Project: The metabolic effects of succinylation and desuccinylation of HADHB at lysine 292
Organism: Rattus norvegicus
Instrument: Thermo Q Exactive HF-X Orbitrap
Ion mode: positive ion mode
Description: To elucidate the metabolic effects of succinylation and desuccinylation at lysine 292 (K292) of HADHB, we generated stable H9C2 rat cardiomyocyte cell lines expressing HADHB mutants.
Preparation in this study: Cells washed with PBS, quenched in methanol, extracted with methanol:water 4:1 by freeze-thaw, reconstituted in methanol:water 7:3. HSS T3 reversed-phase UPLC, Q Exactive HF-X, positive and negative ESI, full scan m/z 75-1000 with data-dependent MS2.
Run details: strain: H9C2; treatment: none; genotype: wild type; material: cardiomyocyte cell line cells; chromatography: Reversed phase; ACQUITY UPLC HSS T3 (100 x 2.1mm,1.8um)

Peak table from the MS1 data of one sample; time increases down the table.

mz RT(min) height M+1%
244.1653 2.65 7.8e5 -
120.9663 2.66 1.0e6 -
94.5462 2.66 9.3e5 -
186.1492 2.66 7.6e5 -
80.0500 2.67 9.0e6 -
561.7691 2.67 3.6e6 66
523.8917 2.67 3.5e6 96
119.0353 2.67 2.6e6 -
284.6926 2.67 2.5e6 -
121.0649 2.67 2.0e6 -
423.2132 2.67 1.7e6 -
436.1450 2.67 1.4e6 -
335.2788 2.67 1.3e6 -
408.8877 2.67 1.3e6 -
259.1107 2.67 1.0e6 -
378.9195 2.67 9.4e5 -
338.3412 2.67 8.1e5 -
255.4447 2.67 7.7e5 -
89.5072 2.69 7.2e6 -
141.0911 2.69 3.9e6 -
181.0836 2.69 3.1e6 -
137.0591 2.69 2.5e6 -
288.1235 2.69 1.8e6 -
320.0782 2.69 1.8e6 -
623.6917 2.69 1.7e6 -
324.1988 2.69 1.4e6 -
398.2230 2.69 1.4e6 -
379.2172 2.69 1.3e6 -
482.1759 2.69 1.0e6 -
387.7021 2.69 1.0e6 -
187.0960 2.69 8.9e5 -
573.2781 2.70 5.7e6 54
623.4399 2.70 2.9e6 -
450.7588 2.70 2.2e6 -
323.9977 2.70 1.8e6 -
265.0307 2.70 1.8e6 -
236.0956 2.70 1.6e6 -
231.0436 2.70 1.5e6 -
285.2041 2.70 1.4e6 -
774.3993 2.70 1.3e6 -
